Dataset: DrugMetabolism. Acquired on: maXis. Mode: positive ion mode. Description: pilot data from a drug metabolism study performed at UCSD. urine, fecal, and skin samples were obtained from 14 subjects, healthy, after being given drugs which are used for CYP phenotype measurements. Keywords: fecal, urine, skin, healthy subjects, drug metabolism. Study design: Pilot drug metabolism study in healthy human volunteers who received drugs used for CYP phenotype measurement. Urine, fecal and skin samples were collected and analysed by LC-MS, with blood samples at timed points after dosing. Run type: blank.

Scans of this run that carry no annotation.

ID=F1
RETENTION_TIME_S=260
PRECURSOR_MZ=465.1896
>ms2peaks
465.1878   100
463.3035   30
463.3281   27
462.2889   20
401.3175   16
281.1822   13
462.3347   12
445.3145   12
427.3164   11
304.1097   11
334.0935   11
293.1316   10
384.3110   10
162.0954   10
279.2293   10
338.0983   10
205.1198   9
361.2818   9
449.3223   9
169.0994   9
332.1450   9
438.1063   9
127.0732   8
259.2446   8
287.0897   8
295.2365   8
337.1126   8
351.2263   8
353.1621   8
161.1199   8
236.1144   8
320.2046   8
329.6599   8
387.2028   8
444.3062   8
390.1915   7
//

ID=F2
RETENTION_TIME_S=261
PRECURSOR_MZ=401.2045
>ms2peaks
401.2073   100
399.3084   45
399.2517   22
385.2645   12
241.1452   11
345.1331   9
85.0959   9
364.2491   8
231.1751   8
170.1009   8
201.1453   8
177.1100   7
105.0323   7
363.1313   7
285.0668   7
391.2610   7
237.1544   7
311.1505   7
347.2815   7
389.2343   7
241.1085   6
243.0611   6
303.2299   6
382.6628   6
386.2586   6
133.9668   6
358.1460   6
123.1124   6
248.1423   6
251.0719   6
279.1751   6
348.1992   6
314.1695   5
351.1618   5
359.2105   5
345.2405   5
//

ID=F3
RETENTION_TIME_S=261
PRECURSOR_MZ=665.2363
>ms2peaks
351.1205   100
337.1052   75
352.1245   27
338.1079   18
663.4260   6
333.2051   6
334.2089   4
663.3338   4
353.1328   4
351.1765   3
337.2373   3
662.4037   3
662.4490   2
339.1097   2
227.1341   2
335.2156   2
452.1989   2
293.2197   2
371.1862   2
353.1986   2
506.3120   2
425.2493   2
507.2281   2
149.0455   2
308.6695   2
366.1439   2
85.0579   2
465.7221   2
193.0736   2
354.1320   2
586.2526   2
354.2430   1
338.2440   1
462.8112   1
649.3315   1
366.1705   1
//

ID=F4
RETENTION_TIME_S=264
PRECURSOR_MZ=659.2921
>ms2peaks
345.1791   100
337.1010   21
346.1822   19
657.4752   11
657.3919   9
347.1929   7
365.1446   6
227.1291   6
319.2214   5
497.2428   5
338.2409   4
572.7106   4
656.7922   4
199.1250   4
267.1566   4
656.3737   4
167.0864   4
348.2286   3
477.2953   3
339.7047   3
154.0814   3
255.1764   3
656.4632   3
657.2583   3
217.1114   3
277.1810   3
313.1363   3
347.2356   3
502.2988   3
245.1908   3
349.1899   3
389.2054   3
258.1993   3
272.1227   3
289.1211   3
329.1924   3
//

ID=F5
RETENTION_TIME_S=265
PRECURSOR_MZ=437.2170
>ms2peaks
437.2138   100
435.2744   11
113.0560   7
241.0770   6
269.2029   6
171.1057   6
314.1752   6
180.1465   6
205.2079   6
405.1600   6
407.1761   5
202.0990   5
370.3157   5
249.1868   5
406.1625   5
423.3389   5
153.0274   5
173.0742   4
251.1212   4
287.1651   4
435.4410   4
119.0944   4
295.2259   4
315.1489   4
311.1698   4
421.2598   4
139.0659   4
139.1075   4
280.0271   4
401.2913   4
423.2895   4
434.2788   4
435.2422   4
293.1160   4
307.1438   4
319.1945   4
//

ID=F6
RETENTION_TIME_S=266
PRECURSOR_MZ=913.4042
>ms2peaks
913.3961   100
911.4927   10
909.5923   8
910.8850   7
437.2247   6
326.2849   6
213.0340   6
911.3843   6
295.1668   6
357.2366   6
910.6223   6
285.1877   5
443.1829   5
561.2379   5
337.1830   5
368.4243   5
431.2171   5
467.3957   5
561.3441   5
241.1193   5
549.4305   5
193.0465   5
401.1284   5
409.1858   5
437.1692   5
621.3946   5
738.2860   5
801.3866   5
853.3824   5
162.1145   4
247.1353   4
429.2086   4
551.2268   4
681.4127   4
911.0193   4
632.2552   4
//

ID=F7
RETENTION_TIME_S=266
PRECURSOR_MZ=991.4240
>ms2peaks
991.4231   100
987.5540   12
484.3623   7
517.3058   7
932.4134   7
730.2845   6
989.5961   6
461.7726   5
987.4290   5
337.1042   5
410.3223   5
603.2194   5
329.1738   5
423.1279   5
661.8183   5
529.3539   5
387.1918   5
460.2792   5
495.3868   5
648.9794   5
972.8994   5
988.9635   5
169.0970   5
468.2578   5
542.1854   5
576.1880   5
213.1119   5
371.1683   5
683.4003   5
931.3895   5
524.2748   4
649.3108   4
891.4484   4
987.5101   4
405.2766   4
411.2428   4
//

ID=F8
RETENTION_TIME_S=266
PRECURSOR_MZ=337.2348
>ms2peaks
337.2357   100
335.2121   11
//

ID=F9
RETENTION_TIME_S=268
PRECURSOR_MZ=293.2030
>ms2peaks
271.0957   100
247.2055   72
125.0530   69
291.2700   61
133.0957   59
215.0252   54
275.2085   52
141.1228   48
149.0912   46
165.1213   46
291.1924   46
164.0299   44
123.1157   43
182.9698   43
105.0252   41
149.0213   41
203.1423   41
151.1094   37
278.2280   37
261.0634   35
193.1242   33
239.9982   31
//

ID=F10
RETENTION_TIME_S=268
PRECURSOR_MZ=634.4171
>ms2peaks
365.1382   100
454.3527   49
632.3734   23
366.1438   19
632.8798   18
154.0854   13
455.3607   11
631.3978   7
436.3416   7
631.3664   6
295.0788   6
461.2524   5
472.3543   5
437.3438   4
337.1046   4
616.4161   4
618.3976   4
173.0923   4
454.2167   4
456.3543   4
383.1255   4
427.1105   3
170.0791   3
172.0956   3
89.0505   3
293.1989   3
503.2618   3
183.0769   3
443.2729   3
463.2861   3
81.0679   3
155.0871   3
241.0766   3
253.0856   3
510.2697   3
617.4280   3
//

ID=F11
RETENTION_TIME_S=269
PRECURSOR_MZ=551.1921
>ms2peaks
149.0566   100
193.0841   28
150.0609   10
341.0995   6
194.0876   4
105.0290   4
385.1266   3
548.3791   2
549.3420   2
549.3691   2
342.1053   1
//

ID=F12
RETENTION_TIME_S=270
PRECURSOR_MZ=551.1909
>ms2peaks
149.0567   100
193.0837   32
548.3798   11
549.3437   9
150.0584   9
194.0854   5
341.1014   5
105.0275   5
163.0729   5
385.1241   4
333.0943   3
337.1005   3
251.0715   3
299.1092   2
149.0158   2
385.1652   2
284.1763   2
270.1352   2
151.0648   2
338.1053   2
549.2370   2
177.1089   2
342.1060   2
429.7039   2
273.1886   2
237.2222   2
323.1862   2
393.2231   2
343.1800   1
531.3393   1
173.1265   1
548.2059   1
188.0950   1
322.1602   1
//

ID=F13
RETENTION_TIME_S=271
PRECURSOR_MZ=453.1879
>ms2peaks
453.1900   100
451.3084   5
437.3260   5
217.1102   3
213.1374   3
149.0553   3
124.1401   2
310.6723   2
267.0789   2
435.3117   2
289.1791   2
317.1930   2
334.1836   2
451.2606   2
119.0825   2
358.6831   2
189.1057   2
295.2276   2
321.2529   2
151.1065   2
267.0168   2
319.2216   2
395.2700   2
433.1375   2
239.1238   2
307.1929   2
137.1281   2
175.1460   2
177.1545   2
251.1087   2
317.2466   2
347.6825   2
139.0700   2
220.1075   2
277.1941   2
451.0039   2
//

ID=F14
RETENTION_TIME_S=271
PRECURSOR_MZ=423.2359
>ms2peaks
423.2345   100
275.1297   17
421.1600   11
265.2597   11
185.1339   10
305.2635   9
144.0385   8
405.2697   8
193.1898   8
355.2384   7
111.1167   7
121.0404   7
221.1609   7
159.1155   7
350.0715   7
353.2190   7
421.2320   7
386.2565   6
107.0826   6
121.0634   6
175.1441   6
251.2086   6
285.1787   6
177.1256   6
271.7164   6
277.1158   6
282.2788   6
381.1428   6
141.0893   5
254.2070   5
287.2319   5
323.1761   5
367.2665   5
134.0845   5
146.9945   5
162.9765   5
//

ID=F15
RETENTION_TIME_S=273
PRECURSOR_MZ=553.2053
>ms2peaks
553.2043   100
551.6568   16
551.3231   14
333.0972   7
133.0823   6
388.3060   6
389.3138   3
431.1722   3
89.0565   3
199.1249   3
106.0450   2
362.1261   2
177.1085   2
550.3284   2
432.1591   2
124.0780   2
291.2317   2
221.1384   2
204.1043   2
334.0994   2
451.2309   2
80.0499   1
149.0570   1
147.0780   1
163.1132   1
465.7696   1
549.3867   1
155.0968   1
363.1797   1
549.9987   1
188.0983   1
452.2294   1
457.8599   1
111.0721   1
168.1025   1
550.8431   1
//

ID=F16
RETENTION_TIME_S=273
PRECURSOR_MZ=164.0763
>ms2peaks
105.0286   100
164.0757   31
106.0320   11
//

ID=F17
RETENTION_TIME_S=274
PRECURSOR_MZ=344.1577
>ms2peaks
163.0728   100
105.0289   14
164.0761   10
106.0323   1
//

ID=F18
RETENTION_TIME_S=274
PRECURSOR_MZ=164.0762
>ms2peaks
105.0287   100
164.0761   31
106.0318   8
//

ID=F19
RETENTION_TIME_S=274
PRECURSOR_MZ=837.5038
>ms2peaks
837.4989   100
835.0180   13
835.5233   13
133.0816   5
177.1085   3
834.4924   3
291.2291   2
89.0551   2
221.1366   2
243.1523   2
166.0873   2
87.0404   1
247.2044   1
144.0754   1
335.2585   1
265.1678   1
826.5112   1
85.0959   1
175.0951   1
210.1174   1
311.2068   1
366.1364   1
805.5101   1
407.1974   1
309.1891   1
131.0670   1
317.2417   1
794.4411   1
804.4867   1
835.6073   1
794.9688   1
365.1318   1
333.2193   1
491.2957   1
805.0010   1
451.2311   1
//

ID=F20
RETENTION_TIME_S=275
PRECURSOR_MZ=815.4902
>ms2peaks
815.4874   100
813.0045   13
813.5073   11
133.0838   6
812.4786   5
177.1104   4
89.0552   3
291.2300   3
811.5363   2
221.1391   2
265.1622   2
247.2033   2
451.2308   1
804.9973   1
87.0389   1
166.0888   1
772.4402   1
353.2154   1
804.4952   1
243.1534   1
165.0892   1
168.1069   1
232.1272   1
292.2400   1
102.0635   1
273.2220   1
146.0904   1
124.0784   1
783.4786   1
85.0981   1
219.1176   1
529.3044   1
287.1453   1
397.2424   1
210.1143   1
254.1412   1
//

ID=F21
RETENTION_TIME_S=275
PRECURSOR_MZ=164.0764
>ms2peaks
105.0288   100
164.0766   36
106.0330   10
91.0480   1
//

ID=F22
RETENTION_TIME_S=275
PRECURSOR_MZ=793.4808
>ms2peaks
793.4741   100
790.9908   14
791.4953   12
133.0822   6
177.1096   5
89.0548   4
291.2327   4
455.2259   3
790.4611   3
87.0387   3
247.2059   2
265.1643   2
365.1353   2
221.1359   2
155.0954   2
243.1517   2
188.1003   2
782.9810   1
451.2313   1
166.0873   1
210.1158   1
124.0775   1
131.0676   1
760.9581   1
117.0872   1
146.0873   1
175.0958   1
199.1244   1
287.1777   1
168.1057   1
165.0893   1
783.4812   1
127.1436   1
211.1333   1
85.0948   1
407.2039   1
//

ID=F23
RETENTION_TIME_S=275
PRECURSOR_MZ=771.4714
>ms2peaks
771.4606   100
768.9784   15
769.4853   12
133.0827   7
177.1098   7
768.4490   5
89.0543   5
291.2320   4
221.1379   3
247.2046   3
199.1239   3
87.0383   3
165.0876   2
166.0869   2
265.1649   2
155.0955   2
124.0761   2
243.1494   1
175.0940   1
131.0665   1
760.4648   1
738.9559   1
168.1055   1
127.1445   1
309.1898   1
427.1090   1
760.9707   1
85.0971   1
273.2216   1
335.2588   1
248.2069   1
767.5082   1
121.0618   1
287.1748   1
768.5120   1
451.2285   1
//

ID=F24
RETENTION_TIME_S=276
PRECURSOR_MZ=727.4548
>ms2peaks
724.9547   100
133.0820   87
725.4550   71
177.1098   67
89.0545   46
291.2305   45
221.1379   40
725.9547   40
243.1518   36
265.1636   34
724.4259   31
155.0964   30
199.1242   30
247.2032   28
335.2580   17
87.0392   15
146.0912   14
175.0943   14
165.0891   14
85.0957   13
131.0655   12
309.1912   10
127.1438   10
287.1774   10
292.2328   10
716.9501   10
117.0864   9
353.2154   9
209.1167   9
178.1139   9
166.0876   8
219.1217   8
124.0784   8
210.1156   7
121.0629   6
664.9002   6
//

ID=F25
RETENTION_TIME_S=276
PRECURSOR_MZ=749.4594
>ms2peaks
746.9641   100
747.4698   88
133.0821   76
177.1091   51
89.0545   38
746.4359   36
291.2328   31
221.1363   29
243.1493   24
247.2045   21
265.1653   20
155.0971   20
199.1225   16
165.0887   14
166.0883   14
87.0391   13
175.0929   9
146.0908   9
131.0656   9
144.0743   8
149.0945   8
292.2323   8
407.2010   8
209.1177   8
495.2539   8
127.1461   8
686.4099   7
451.2295   7
134.0890   7
219.1216   7
309.1890   7
212.1301   6
121.0602   6
188.1002   6
289.1854   6
232.1290   6
//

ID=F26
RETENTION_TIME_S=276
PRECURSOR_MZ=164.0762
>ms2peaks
105.0291   100
164.0755   32
106.0324   8
//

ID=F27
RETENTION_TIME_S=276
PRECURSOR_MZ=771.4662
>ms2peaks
771.4603   100
768.9789   18
769.4832   14
133.0828   8
177.1119   5
768.4520   4
89.0545   3
247.2044   3
221.1356   3
291.2327   2
199.1238   2
243.1496   2
265.1628   2
165.0875   2
188.1023   2
155.0945   2
144.0748   2
287.1793   2
131.0665   1
767.5086   1
309.1927   1
292.2324   1
87.0397   1
407.2069   1
760.4769   1
738.4538   1
273.2223   1
210.1131   1
85.0944   1
146.0875   1
209.1134   1
451.2307   1
728.9068   1
353.2237   1
102.0599   1
135.0789   1
//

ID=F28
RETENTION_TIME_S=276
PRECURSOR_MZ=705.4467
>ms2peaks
365.1364   100
366.1395   20
367.1420   2
702.9419   2
133.0829   1
703.4411   1
177.1102   1
163.0733   1
//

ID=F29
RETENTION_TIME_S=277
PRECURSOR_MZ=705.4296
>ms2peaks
365.1360   100
705.4214   54
366.1398   20
702.9414   8
703.4457   6
133.0825   5
177.1109   3
221.1366   2
89.0549   2
291.2305   2
702.4111   2
243.1502   2
367.1422   2
199.1245   2
155.0962   1
694.4306   1
265.1624   1
//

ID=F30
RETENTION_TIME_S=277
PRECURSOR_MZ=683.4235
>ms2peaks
133.0827   100
680.9258   96
681.4310   86
177.1096   80
221.1379   49
89.0543   48
291.2315   40
365.1376   38
247.2049   38
366.1404   33
680.3983   32
199.1237   32
265.1638   29
243.1513   29
155.0966   27
87.0375   20
124.0768   19
165.0884   17
337.1073   17
131.0664   14
672.4247   14
144.0741   14
309.1922   13
85.0950   13
175.0964   13
121.0608   12
146.0891   12
166.0873   11
672.9176   10
335.2566   10
210.1148   10
190.1204   10
127.1426   9
209.1164   9
620.8749   9
292.2346   9
//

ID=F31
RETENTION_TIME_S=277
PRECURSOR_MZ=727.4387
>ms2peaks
727.4346   100
724.9541   13
725.4568   10
133.0829   6
177.1093   4
89.0549   4
221.1369   3
724.4300   3
291.2299   3
199.1236   2
166.0891   2
131.0675   1
247.2042   1
716.4422   1
165.0884   1
265.1658   1
451.2314   1
243.1504   1
210.1166   1
87.0407   1
124.0754   1
149.0926   1
716.9358   1
134.0887   1
146.0901   1
155.0961   1
121.0612   1
209.1152   1
309.1896   1
188.1009   1
694.4356   1
684.3819   1
399.2552   1
287.1801   1
694.9261   1
167.1013   1
//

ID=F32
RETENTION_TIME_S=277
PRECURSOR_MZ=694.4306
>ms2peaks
133.0821   100
89.0543   74
691.3961   68
177.1100   65
291.2313   53
210.1148   52
311.2031   49
188.1010   47
691.8962   45
254.1439   41
166.0889   37
232.1272   37
144.0734   31
691.4591   30
451.2283   30
692.4620   27
165.0885   25
690.9001   25
175.0948   23
85.0956   21
131.0661   21
495.2550   20
276.1567   20
355.2299   20
692.4001   20
221.1396   20
407.2060   20
333.7171   20
247.2066   19
333.2145   19
292.2345   15
121.0620   13
692.8885   13
289.1891   13
//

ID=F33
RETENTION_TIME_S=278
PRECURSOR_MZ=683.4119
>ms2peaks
683.4084   100
680.9295   9
133.0826   7
681.4323   6
177.1095   5
89.0541   3
680.3969   3
291.2330   2
221.1378   2
247.2032   2
243.1520   2
199.1222   2
366.1395   2
166.0888   2
155.0972   1
672.9242   1
85.0954   1
365.1379   1
672.4173   1
87.0385   1
121.0606   1
165.0882   1
254.1455   1
333.2215   1
451.2287   1
407.2074   1
124.0767   1
209.1128   1
117.0870   1
292.2345   1
650.4040   1
335.2522   1
338.1065   1
175.0913   1
131.0660   1
265.1643   1
//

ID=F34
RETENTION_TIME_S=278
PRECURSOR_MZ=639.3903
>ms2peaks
639.3822   100
636.9028   7
637.4047   6
133.0826   6
177.1095   5
221.1382   4
291.2312   3
89.0551   3
636.3734   3
199.1245   3
265.1627   2
243.1509   2
247.2053   2
628.3902   2
155.0961   2
121.0636   1
628.8918   1
124.0755   1
165.0882   1
209.1121   1
407.2040   1
85.0956   1
87.0403   1
166.0879   1
565.3253   1
188.1004   1
335.2584   1
636.4424   1
175.0953   1
144.0731   1
131.0657   1
273.2251   1
117.0866   1
210.1149   1
219.1189   1
102.0639   1
//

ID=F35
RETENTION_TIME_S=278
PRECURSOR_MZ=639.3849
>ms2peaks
639.3820   100
636.9044   7
133.0826   6
637.4060   5
177.1097   4
89.0546   3
247.2048   3
221.1353   2
291.2326   2
636.3730   2
155.0977   2
628.3952   2
243.1521   2
265.1653   2
628.8937   2
87.0382   2
188.1007   1
121.0617   1
199.1205   1
175.0936   1
606.3807   1
131.0650   1
165.0873   1
254.1440   1
335.2578   1
495.2549   1
232.1306   1
276.1597   1
144.0716   1
85.0954   1
210.1165   1
363.1775   1
209.1086   1
127.1451   1
102.0655   1
166.0883   1
//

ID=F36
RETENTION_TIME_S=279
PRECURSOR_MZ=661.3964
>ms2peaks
661.3952   100
659.4214   8
133.0819   7
658.9214   7
177.1101   6
658.3853   4
89.0535   4
291.2329   3
221.1384   3
199.1200   2
121.0609   2
265.1644   2
155.0961   2
243.1476   2
85.0955   2
650.9067   2
247.2044   2
188.1023   2
365.1376   2
650.4006   2
131.0684   2
333.2112   1
166.0887   1
628.8931   1
144.0755   1
311.2022   1
451.2255   1
165.0871   1
232.1269   1
495.2579   1
407.2035   1
337.2059   1
355.2277   1
127.1443   1
276.1585   1
659.0578   1
//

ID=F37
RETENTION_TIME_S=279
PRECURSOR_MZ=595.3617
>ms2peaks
595.3561   100
133.0827   7
177.1109   7
592.8734   5
89.0546   4
592.3450   4
221.1373   4
593.3720   4
291.2321   4
155.0978   3
247.2052   2
165.0890   2
584.3618   2
243.1497   2
87.0392   1
85.0959   1
102.0646   1
199.1250   1
121.0600   1
146.0897   1
265.1651   1
144.0742   1
124.0779   1
248.2064   1
584.8685   1
175.0957   1
127.1440   1
232.1290   1
585.3715   1
407.2052   1
451.2275   1
178.1118   1
254.1408   1
335.2655   1
210.1173   1
168.1055   1
//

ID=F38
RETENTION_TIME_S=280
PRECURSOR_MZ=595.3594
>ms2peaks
595.3561   100
593.3788   6
133.0820   6
177.1124   5
592.8710   5
89.0548   4
221.1368   4
592.3547   4
291.2309   3
584.8687   2
155.0970   2
584.3599   2
247.2055   2
124.0775   2
165.0891   2
592.4133   2
121.0624   1
87.0399   1
243.1525   1
265.1644   1
85.0943   1
131.0654   1
146.0908   1
144.0741   1
292.2305   1
199.1253   1
175.0949   1
210.1190   1
188.1061   1
562.3535   1
117.0872   1
261.2232   1
583.4490   1
80.0486   1
451.2411   1
353.2181   1
//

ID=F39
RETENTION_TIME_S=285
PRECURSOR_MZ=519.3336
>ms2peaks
517.3719   100
519.3334   39
133.0823   2
89.0552   2
177.1083   1
//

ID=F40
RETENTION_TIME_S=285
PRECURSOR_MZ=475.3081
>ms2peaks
473.3449   100
475.3064   37
133.0827   3
89.0538   2
472.2979   1
//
